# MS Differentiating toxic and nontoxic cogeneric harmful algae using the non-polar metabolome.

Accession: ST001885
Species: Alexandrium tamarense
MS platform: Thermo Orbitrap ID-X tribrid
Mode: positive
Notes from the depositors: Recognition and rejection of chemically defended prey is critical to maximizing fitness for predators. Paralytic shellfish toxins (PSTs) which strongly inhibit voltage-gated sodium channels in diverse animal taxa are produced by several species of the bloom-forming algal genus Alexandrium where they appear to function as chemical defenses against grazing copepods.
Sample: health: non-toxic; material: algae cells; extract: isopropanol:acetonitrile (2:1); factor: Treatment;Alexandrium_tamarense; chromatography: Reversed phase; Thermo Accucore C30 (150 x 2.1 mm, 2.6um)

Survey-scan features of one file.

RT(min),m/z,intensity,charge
1.75,396.332,2.0e7,1
1.75,424.363,7.5e6,1
1.75,379.305,3.9e6,1
1.76,325.358,3.6e7,1
1.76,335.279,1.1e7,1
1.76,352.306,8.9e6,1
1.76,380.337,8.3e6,1
1.77,576.389,1.9e7,1
1.77,291.253,4.5e6,1
1.77,336.311,4.3e6,1
1.90,490.374,8.2e7,1
1.90,641.188,4.5e6,1
1.94,607.183,4.5e6,1
1.97,414.321,3.1e6,1
1.99,628.463,4.1e6,1
2.01,490.374,4.3e8,1
2.01,512.356,8.6e6,1
2.01,584.437,5.5e6,1
2.02,979.740,3.5e6,1
2.03,553.331,4.2e7,1
2.03,631.363,2.3e7,1
2.03,613.352,9.5e6,1
2.03,540.411,6.9e6,1
2.03,1278.745,4.4e6,1
2.03,648.891,3.9e6,1
2.04,963.567,4.1e6,2
2.04,574.395,3.4e6,1
2.05,504.389,3.0e7,1
2.05,360.362,4.3e6,1
2.05,648.390,1.4e7,1
2.05,496.384,7.6e6,1
2.06,353.389,1.3e7,1
2.07,452.358,7.5e6,1
2.09,556.442,3.9e6,1
2.10,285.290,6.9e6,1
2.10,408.332,4.7e6,1
2.10,512.416,3.9e6,1
2.11,468.389,4.1e6,1
2.11,746.520,4.1e6,1
2.13,424.363,4.0e6,1
2.15,640.442,1.2e7,1
2.15,856.557,4.8e6,1
2.16,653.345,5.3e6,1
2.17,648.390,3.6e7,1
2.17,553.331,3.1e7,1
2.17,676.421,2.4e7,1
2.17,613.352,1.8e7,1
2.17,631.363,7.5e6,1
2.17,718.468,6.3e6,1
2.17,732.484,3.4e6,1
2.17,854.493,2.0e7,1
2.17,724.410,5.1e6,1
2.17,744.505,3.5e6,1
2.18,654.332,1.3e7,1
2.18,682.363,6.7e6,1
2.18,738.426,3.8e6,1
2.20,609.198,3.3e6,1
2.21,584.416,4.3e6,1
2.21,516.390,3.9e6,1
2.22,642.437,1.6e7,1
2.22,369.384,6.5e6,1
2.22,570.458,3.2e6,1
2.23,526.431,3.5e6,1
2.24,430.389,3.9e6,1
2.25,774.552,6.7e6,1
2.25,482.405,3.8e6,1
2.26,868.557,3.2e6,1
2.27,870.572,6.9e7,1
2.27,884.588,1.9e7,1
2.27,438.379,3.2e6,1
2.28,381.420,6.7e6,1
2.29,532.421,3.3e6,1
2.31,772.536,4.7e6,1
2.31,805.450,4.6e6,1
2.31,800.495,3.1e6,1
2.32,518.405,2.5e7,1
2.33,405.213,6.0e6,1
2.34,624.447,3.2e6,1
2.35,584.473,3.5e6,1
2.36,313.321,1.2e7,1
2.36,910.640,4.4e6,1
2.36,540.447,4.1e6,1
2.37,924.656,7.7e6,1
2.38,912.619,2.1e7,1
2.38,896.625,1.9e7,1
2.38,901.580,1.6e7,1
2.38,381.420,1.0e7,1
2.38,496.421,3.9e6,1
2.39,896.589,5.2e6,1
2.40,846.573,3.8e6,1
2.40,898.604,1.7e8,1
2.40,691.529,2.7e7,1
2.40,709.540,1.9e7,1
2.40,704.584,9.7e6,1
2.40,690.533,7.0e6,-
2.40,920.586,5.7e6,1
2.40,708.543,5.0e6,-
2.40,815.527,3.8e6,1
2.41,686.574,1.1e7,1
2.41,832.594,5.1e6,1
2.41,713.511,5.0e6,1
2.41,353.266,5.0e6,1
2.42,800.552,1.4e7,1
2.43,583.415,9.2e6,1
2.43,822.534,6.7e6,1
2.44,408.308,4.8e6,1
2.44,643.436,3.4e6,1
2.49,904.594,3.2e6,1
2.51,888.599,5.5e6,1
2.52,431.384,3.9e6,1
2.52,510.436,3.3e6,1
2.54,764.510,3.3e6,1
2.55,939.573,4.5e6,1
2.58,926.636,3.1e6,1
2.59,788.567,5.5e6,1
2.60,946.552,9.0e7,1
2.60,951.507,1.6e7,1
2.60,409.452,6.3e6,1
2.60,776.462,3.3e6,1
2.63,341.353,1.1e8,1
2.63,681.698,2.0e7,1
2.63,428.457,1.4e7,1
2.63,442.473,6.2e6,1
2.63,731.630,5.7e6,1
2.63,843.558,3.8e6,1
2.64,992.682,4.8e6,1
2.66,948.569,5.1e8,1
2.66,728.510,3.6e6,1
2.67,1879.102,1.6e7,1
2.69,778.477,6.0e6,1
2.70,953.523,3.9e7,1
2.70,368.425,4.6e6,1
2.72,978.666,4.0e7,1
2.72,792.541,7.5e6,1
2.72,583.415,4.3e6,1
2.72,830.614,4.2e6,1
2.73,391.284,1.2e7,1
2.73,832.572,8.4e6,1
2.73,413.266,3.3e6,1
2.74,371.316,1.4e7,1
2.74,730.526,7.2e6,1
2.74,846.609,3.2e6,1
2.74,747.592,9.1e6,1
2.74,638.337,8.2e6,1
2.74,792.518,7.8e6,1
2.74,742.637,5.8e6,1
2.74,760.647,5.3e6,1
2.74,765.603,5.2e6,1
2.74,381.298,4.4e6,1
2.75,772.500,4.1e6,1
2.76,832.593,1.4e7,1
2.78,784.500,6.6e8,1
2.78,1550.966,3.0e7,1
2.78,974.584,1.5e7,1
2.78,605.420,6.0e6,1
2.78,331.227,4.3e6,1
2.79,789.454,5.1e7,1
2.80,816.599,2.3e7,1
2.80,814.583,9.7e6,1
2.80,1555.921,7.1e6,1
2.81,812.531,1.3e7,1
2.81,756.541,4.6e6,1
2.82,834.588,1.1e7,1
2.82,806.557,4.5e6,1
2.85,818.557,4.7e7,1
2.85,774.516,5.1e6,1
2.87,786.516,7.3e8,1
2.87,976.599,1.8e8,1
2.87,333.242,5.0e6,1
2.88,1554.997,3.4e7,1
2.88,814.547,1.6e7,1
2.88,1745.081,1.3e7,1
2.88,607.436,9.3e6,1
2.88,718.526,4.8e6,1
2.89,1559.952,1.1e7,1
2.90,791.470,3.5e7,1
2.91,437.483,3.1e6,1
2.92,860.603,1.7e7,1
2.92,981.555,4.1e6,1
2.94,820.572,4.9e7,1
2.97,369.384,4.6e7,1
2.97,456.489,1.3e7,1
2.97,737.761,9.6e6,1
2.97,470.504,7.1e6,1
2.97,716.567,3.2e7,1
2.99,836.603,1.6e7,1
2.99,788.531,4.9e6,1
3.00,817.486,2.3e7,1
3.01,812.531,1.6e8,1
3.01,770.557,7.1e6,1
3.01,1607.028,3.3e6,1
3.02,856.524,1.9e7,1
3.02,816.598,1.5e7,1
3.02,840.562,1.1e7,1
3.02,752.567,7.7e6,1
3.02,801.553,5.7e6,1
3.03,956.555,1.9e7,1
3.06,886.619,5.8e8,1
3.06,802.583,5.0e6,1
3.08,758.557,6.8e6,1
3.08,846.588,5.0e7,1
3.08,1066.652,5.1e6,1
3.09,788.531,5.8e6,1
3.10,724.534,6.1e6,1
3.11,702.552,1.2e8,1
3.12,786.588,5.6e8,1
3.13,814.546,1.3e8,1
3.13,819.502,3.1e7,1
3.13,746.557,9.3e6,1
3.13,842.578,5.0e6,1
3.13,1611.059,3.6e6,1
3.15,622.525,3.3e6,1
3.16,822.588,6.3e7,1
3.19,622.447,3.6e7,1
3.19,782.509,2.7e7,1
3.19,722.557,1.7e7,1
3.19,906.538,5.9e6,1
3.19,650.478,4.9e6,1
3.19,627.402,4.6e6,1
3.19,888.635,4.4e6,1
3.20,795.502,1.1e7,1
3.21,790.547,3.6e7,1
3.23,1016.637,3.4e6,1
3.24,894.585,8.5e6,1
3.25,872.604,1.5e9,1
3.25,1744.200,1.7e7,1
3.25,856.558,5.4e6,1
3.26,904.599,4.3e6,1
3.26,578.499,3.5e6,1
3.28,1644.169,1.5e7,1
3.30,772.573,1.7e9,1
3.30,368.389,9.2e6,1
3.31,1544.137,3.1e7,1
3.31,840.562,6.3e6,1
3.31,670.468,6.2e6,1
3.32,624.462,2.0e7,1
3.32,672.541,8.2e6,1
3.33,794.554,1.3e7,1
3.35,800.603,1.0e7,1
3.35,602.499,4.1e6,1
3.35,740.531,3.4e6,1
3.38,798.588,5.2e6,1
3.39,874.619,9.3e6,1
3.40,744.599,4.3e7,1
3.40,806.541,2.2e7,1
3.40,534.473,8.4e6,1
3.41,788.604,4.6e6,1
3.42,397.415,1.3e8,1
3.42,793.823,5.0e7,1
3.42,484.520,4.1e7,1
3.42,498.536,2.5e7,1
3.42,815.805,4.3e6,1
3.42,419.397,4.6e6,1
3.46,799.619,6.0e6,1
3.47,774.588,2.1e7,1
3.48,824.604,1.7e7,1
3.48,760.573,3.5e6,1
3.49,773.576,1.7e7,-
3.49,626.478,6.0e6,1
3.49,764.604,5.3e6,1
3.51,784.524,1.5e8,1
3.51,650.478,5.8e6,1
3.52,1585.067,4.3e6,1
3.52,789.479,3.1e6,1
3.53,830.614,2.8e7,1
3.53,602.499,6.6e7,1
3.54,786.588,6.1e7,1
3.56,810.541,4.0e6,1
3.58,1094.683,4.3e6,1
3.59,730.583,1.2e8,1
3.60,814.619,1.3e9,1
3.61,900.560,1.1e7,1
3.61,490.447,3.2e6,1
3.63,774.588,1.5e7,1
3.63,626.478,5.5e6,1
3.64,742.547,2.7e7,1
3.64,840.635,3.8e6,1
3.65,752.567,1.8e7,1
3.65,747.502,9.5e6,1
3.65,867.594,4.1e6,1
3.65,714.588,1.1e7,1
3.69,750.588,2.1e7,1
3.71,676.494,1.5e7,1
3.72,681.449,5.8e6,1
3.72,704.525,3.7e6,1
3.74,1144.699,7.7e6,1
3.77,816.634,1.2e7,1
3.79,628.494,7.9e6,1
3.81,1070.683,8.1e6,1
3.81,881.610,3.6e6,1
3.86,800.604,2.5e9,1
3.86,1600.200,8.3e7,1
3.88,396.420,5.4e6,1
3.89,809.588,2.6e7,1
3.89,700.572,1.9e7,1
3.89,698.499,4.7e6,1
3.90,826.619,1.3e7,1
3.90,822.585,9.7e6,1
3.91,678.509,2.4e7,1
3.91,573.488,3.7e6,1
3.92,762.528,2.0e7,1
3.96,834.572,6.7e7,1
3.97,952.666,1.0e7,1
3.97,982.646,5.9e6,1
3.97,839.528,5.3e6,1
4.01,425.447,7.7e7,1
4.01,512.551,2.7e7,1
4.01,849.886,2.0e7,1
4.01,526.567,1.7e7,1
4.02,941.527,3.9e6,1
4.03,578.478,3.8e6,1
4.04,802.618,4.4e7,1
4.05,823.604,3.0e7,1
4.05,744.562,4.1e6,1
4.06,908.631,6.2e6,1
4.11,812.555,4.8e6,1
4.13,704.525,7.8e6,1
4.17,795.573,1.0e7,1
4.21,842.650,5.0e7,1
4.22,758.614,6.3e6,1
4.26,742.619,1.8e7,1
4.28,680.525,4.6e7,1
4.28,770.578,1.5e7,1
4.28,685.480,1.1e7,1
4.29,708.556,1.0e7,1
4.29,775.533,6.1e6,1
4.34,689.550,3.3e6,1
4.40,730.541,9.1e7,1
4.40,735.496,1.7e7,1
4.40,758.572,1.7e7,1
4.46,580.494,1.4e7,1
4.46,590.514,3.4e7,1
4.47,820.593,1.8e7,1
4.47,585.449,7.7e6,1
4.48,792.575,4.2e7,1
4.48,572.504,1.3e7,1
4.48,825.549,7.2e6,1
4.48,603.535,4.5e6,1
4.48,775.549,4.0e6,1
4.50,612.496,6.3e6,1
4.50,797.530,4.2e6,1
4.50,800.604,4.0e6,1
4.53,635.464,2.4e7,1
4.53,604.494,7.4e6,1
4.53,613.483,3.1e6,1
4.54,828.634,2.0e8,1
4.54,630.509,8.6e7,1
4.54,658.541,5.0e6,1
4.54,850.617,3.7e6,1
4.54,1247.940,3.1e6,1
4.55,728.604,5.3e7,1
4.58,424.451,9.1e6,1
4.61,746.578,1.1e7,1
4.61,751.533,5.6e6,1
4.63,656.525,3.2e6,1
4.70,550.629,3.2e6,1
4.71,604.530,2.1e7,1
4.71,586.519,8.3e6,1
4.71,626.512,6.7e6,1
4.73,535.433,3.3e6,1
4.76,1054.653,6.8e6,1
4.78,540.583,2.7e7,1
4.78,554.598,1.8e7,1
4.78,905.949,7.6e6,1
4.79,453.478,5.4e7,1
4.79,772.594,3.6e6,1
4.80,682.541,1.5e7,1
4.80,606.509,5.4e6,1
4.80,687.496,4.2e6,1
4.80,806.591,3.4e6,1
4.81,920.697,2.4e7,1
4.81,1115.924,5.9e6,1
4.85,764.574,1.5e8,1
4.85,750.559,1.4e8,1
4.85,663.454,6.1e7,1
4.85,1413.005,4.7e7,1
4.85,708.512,4.4e7,1
4.85,1427.021,2.8e7,1
4.85,1370.958,2.5e7,1
4.85,778.590,1.1e7,1
4.85,707.491,3.4e6,1
4.86,680.480,1.0e8,1
4.86,1342.927,2.7e7,1
4.86,1347.882,5.8e6,1
4.86,736.543,5.2e6,1
4.89,685.436,8.6e6,1
4.89,710.518,4.9e6,-
5.00,804.575,6.7e6,1
5.20,922.713,1.0e8,1
5.23,719.593,7.3e6,1
5.27,906.682,5.9e7,1
5.27,613.480,1.4e7,1
5.27,1203.971,5.3e6,1
5.28,608.525,4.4e7,1
5.29,1522.011,3.9e6,1
5.30,996.642,9.2e6,1
5.31,909.538,1.1e8,1
5.31,1010.658,5.5e6,1
5.32,891.527,1.7e7,1
5.32,931.519,7.4e6,1
